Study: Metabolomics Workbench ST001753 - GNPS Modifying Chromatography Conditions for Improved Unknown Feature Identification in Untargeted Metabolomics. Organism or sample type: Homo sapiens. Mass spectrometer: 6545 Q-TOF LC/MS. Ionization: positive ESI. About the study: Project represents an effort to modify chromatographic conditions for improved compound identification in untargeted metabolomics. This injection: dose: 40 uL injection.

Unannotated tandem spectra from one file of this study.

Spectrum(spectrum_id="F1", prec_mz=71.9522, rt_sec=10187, m_z=[40.081, 40.165, 42.035, 42.060, 55.053, 55.934, 55.958, 55.991, 57.058, 57.089, 57.319, 70.063, 71.952], int=[2, 1, 36, 1, 26, 50, 36, 1, 45, 2, 4, 13, 100])

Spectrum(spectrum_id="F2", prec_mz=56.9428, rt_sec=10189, m_z=[41.025, 56.942], int=[4, 100])

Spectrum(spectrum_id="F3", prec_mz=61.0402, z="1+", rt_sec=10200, m_z=[44.014, 44.320, 49.988, 61.041], int=[100, 1, 11, 10])

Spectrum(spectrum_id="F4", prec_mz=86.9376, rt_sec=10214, m_z=[56.943, 58.066, 58.941, 69.934, 69.974, 70.942], int=[28, 5, 8, 100, 3, 78])

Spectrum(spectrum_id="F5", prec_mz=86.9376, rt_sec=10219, m_z=[42.965, 44.013, 44.050, 44.992, 45.019, 53.940, 55.934, 56.942, 56.979, 58.940, 69.052, 69.077, 69.934, 70.942, 70.980], int=[100, 22, 14, 47, 7, 50, 32, 87, 4, 36, 63, 4, 95, 86, 2])

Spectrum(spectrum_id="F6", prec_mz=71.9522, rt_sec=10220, m_z=[42.035, 44.050, 54.937, 54.967, 55.055, 55.935, 56.048, 57.329, 71.952], int=[70, 73, 23, 1, 25, 47, 10, 2, 100])

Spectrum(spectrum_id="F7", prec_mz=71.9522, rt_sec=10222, m_z=[42.034, 42.057, 43.953, 44.049, 55.055, 55.934, 55.957, 55.973, 56.049, 57.057, 57.084, 70.065, 71.952], int=[54, 2, 28, 16, 9, 30, 18, 2, 12, 62, 1, 11, 100])

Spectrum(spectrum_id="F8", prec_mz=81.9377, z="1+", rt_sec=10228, m_z=[53.939, 54.032, 54.043, 67.043], int=[77, 82, 100, 61])

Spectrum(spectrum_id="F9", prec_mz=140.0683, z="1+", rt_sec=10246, m_z=[51.940, 53.940, 54.947, 54.975, 57.933, 57.995, 70.942, 80.943, 81.938, 82.942, 83.931, 95.972, 96.078, 97.933, 98.938, 112.078, 121.953, 122.058], int=[12, 13, 100, 2, 8, 3, 16, 3, 9, 17, 34, 11, 41, 1, 22, 8, 21, 8])

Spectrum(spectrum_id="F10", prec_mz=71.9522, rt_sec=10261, m_z=[40.266, 42.035, 44.050, 53.038, 55.055, 55.076, 55.935, 55.957, 56.049, 57.057, 71.952], int=[7, 5, 13, 9, 40, 2, 11, 18, 15, 59, 100])

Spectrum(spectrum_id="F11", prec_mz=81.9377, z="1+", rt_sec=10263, m_z=[41.040, 53.038, 53.941], int=[30, 100, 42])

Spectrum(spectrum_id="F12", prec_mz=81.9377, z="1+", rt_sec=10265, m_z=[53.939, 55.040, 55.054, 79.942], int=[84, 43, 94, 100])

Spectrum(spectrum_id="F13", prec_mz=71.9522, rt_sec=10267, m_z=[42.034, 55.935, 55.965, 56.051, 56.308, 57.057, 60.974, 70.064, 71.952], int=[33, 88, 3, 5, 3, 55, 6, 18, 100])

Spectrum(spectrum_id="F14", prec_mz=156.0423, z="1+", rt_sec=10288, m_z=[45.033, 67.936, 72.936, 81.070, 81.107, 82.942, 83.070, 83.929, 84.947, 85.928, 138.950, 141.075, 156.041], int=[61, 56, 13, 88, 3, 90, 31, 52, 49, 91, 57, 8, 100])

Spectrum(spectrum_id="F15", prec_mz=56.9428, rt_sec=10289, m_z=[40.017, 56.942], int=[3, 100])

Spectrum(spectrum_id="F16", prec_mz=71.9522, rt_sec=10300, m_z=[42.035, 43.952, 44.049, 55.392, 55.935, 56.050, 56.145, 56.332, 57.058, 71.952], int=[41, 21, 33, 6, 62, 14, 2, 1, 38, 100])

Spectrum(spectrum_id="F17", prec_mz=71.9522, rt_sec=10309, m_z=[41.039, 42.035, 44.050, 44.133, 44.705, 55.055, 55.935, 56.050, 56.211, 57.057, 71.952], int=[6, 7, 11, 3, 4, 6, 9, 12, 1, 28, 100])

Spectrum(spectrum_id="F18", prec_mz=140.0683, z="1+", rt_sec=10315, m_z=[51.940, 53.000, 54.947, 54.976, 55.934, 57.935, 67.935, 79.951, 83.930, 94.061, 95.973, 96.078, 96.112, 98.937, 108.959, 121.954, 122.945], int=[18, 29, 96, 2, 7, 32, 48, 1, 31, 1, 19, 100, 2, 10, 18, 30, 10])

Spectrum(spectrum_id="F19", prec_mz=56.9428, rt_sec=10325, m_z=[55.935, 56.942, 56.964], int=[100, 37, 12])

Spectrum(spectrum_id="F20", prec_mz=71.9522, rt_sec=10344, m_z=[42.035, 42.207, 44.050, 45.045, 55.055, 55.934, 55.957, 56.048, 71.952], int=[14, 2, 13, 1, 4, 20, 8, 7, 100])

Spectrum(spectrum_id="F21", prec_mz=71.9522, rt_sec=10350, m_z=[42.034, 42.059, 43.952, 44.015, 44.050, 54.033, 55.055, 55.934, 56.049, 57.057, 57.082, 71.952], int=[72, 2, 2, 2, 18, 10, 17, 62, 14, 26, 1, 100])

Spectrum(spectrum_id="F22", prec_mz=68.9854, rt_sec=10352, m_z=[42.034, 51.095, 51.129, 55.935], int=[100, 68, 4, 31])

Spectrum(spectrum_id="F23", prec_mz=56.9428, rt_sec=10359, m_z=[55.935, 56.049, 56.943, 56.965], int=[100, 3, 22, 13])

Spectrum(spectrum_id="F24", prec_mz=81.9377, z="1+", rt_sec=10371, m_z=[41.038, 43.041, 54.945, 67.016, 71.940, 79.055, 79.942, 81.935], int=[7, 57, 38, 57, 26, 100, 41, 68])

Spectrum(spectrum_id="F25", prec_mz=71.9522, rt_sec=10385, m_z=[40.222, 42.034, 43.454, 43.953, 44.050, 53.040, 53.064, 53.073, 55.055, 55.078, 55.935, 55.960, 56.411, 57.058, 71.951], int=[9, 44, 9, 15, 22, 27, 2, 1, 39, 2, 32, 1, 1, 9, 100])

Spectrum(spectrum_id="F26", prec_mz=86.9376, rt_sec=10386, m_z=[42.964, 43.017, 56.935, 56.971, 58.065, 69.071, 69.934, 70.942], int=[9, 11, 44, 1, 31, 24, 47, 100])

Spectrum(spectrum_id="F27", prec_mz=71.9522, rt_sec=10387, m_z=[40.736, 42.033, 44.050, 55.055, 55.935, 55.958, 56.049, 57.058, 57.085, 71.952], int=[6, 9, 76, 25, 61, 37, 19, 84, 2, 100])

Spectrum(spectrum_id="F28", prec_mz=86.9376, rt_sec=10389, m_z=[42.965, 43.018, 53.940, 58.960, 59.068, 69.934, 69.976, 70.943], int=[1, 2, 12, 12, 7, 100, 1, 67])

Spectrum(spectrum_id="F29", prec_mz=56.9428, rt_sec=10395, m_z=[55.935, 56.022, 56.047, 56.942, 56.965], int=[100, 1, 2, 25, 12])

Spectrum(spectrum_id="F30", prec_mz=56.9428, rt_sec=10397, m_z=[55.935, 56.051, 56.942, 56.965], int=[100, 1, 38, 11])

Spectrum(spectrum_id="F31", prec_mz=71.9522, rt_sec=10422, m_z=[40.036, 41.160, 42.035, 42.215, 44.050, 53.039, 55.055, 55.935, 55.954, 57.058, 70.066, 71.952], int=[4, 2, 8, 2, 32, 10, 10, 13, 5, 7, 6, 100])

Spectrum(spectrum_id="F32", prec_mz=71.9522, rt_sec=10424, m_z=[42.034, 44.050, 53.939, 55.054, 55.254, 55.935, 56.048, 57.057, 71.952], int=[29, 13, 3, 22, 2, 18, 4, 16, 100])

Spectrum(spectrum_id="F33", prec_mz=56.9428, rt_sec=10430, m_z=[42.009, 54.938, 56.942], int=[5, 6, 100])

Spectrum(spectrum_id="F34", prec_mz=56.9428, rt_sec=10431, m_z=[55.935, 55.986, 56.050, 56.942, 56.964], int=[100, 1, 2, 23, 10])

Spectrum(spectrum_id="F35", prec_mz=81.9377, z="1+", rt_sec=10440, m_z=[40.987, 41.013, 41.040, 55.934, 65.038, 65.065, 67.042], int=[100, 4, 21, 99, 85, 5, 34])

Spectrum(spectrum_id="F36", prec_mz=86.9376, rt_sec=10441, m_z=[40.970, 43.017, 43.041, 44.051, 53.940, 53.969, 57.014, 58.065, 58.960, 69.934, 70.942], int=[7, 8, 11, 8, 22, 1, 13, 22, 9, 100, 41])

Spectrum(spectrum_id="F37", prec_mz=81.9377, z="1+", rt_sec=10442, m_z=[40.986, 51.023, 51.052, 55.030, 55.053, 77.037], int=[30, 73, 4, 15, 54, 100])

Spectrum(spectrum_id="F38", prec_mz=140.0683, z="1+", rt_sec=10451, m_z=[51.940, 54.947, 54.979, 55.934, 56.941, 57.934, 57.962, 64.890, 65.940, 68.942, 68.975, 81.056, 83.928, 83.943, 92.947, 95.971, 96.078, 97.938, 97.975, 98.941, 121.952, 122.947, 140.066], int=[11, 100, 2, 8, 14, 34, 2, 2, 15, 36, 1, 6, 33, 24, 7, 11, 71, 41, 3, 2, 36, 11, 8])

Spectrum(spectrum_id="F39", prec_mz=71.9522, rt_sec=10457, m_z=[42.034, 42.154, 43.954, 44.050, 44.072, 53.040, 53.068, 55.042, 55.056, 55.087, 55.935, 55.957, 56.049, 57.058, 71.952], int=[23, 2, 12, 13, 1, 16, 1, 15, 22, 2, 45, 26, 19, 18, 100])

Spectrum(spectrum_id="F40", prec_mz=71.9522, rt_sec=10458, m_z=[40.061, 40.154, 42.034, 44.013, 44.049, 55.054, 55.936, 55.956, 56.051, 57.058, 71.952], int=[2, 3, 100, 18, 4, 35, 10, 18, 4, 11, 90])
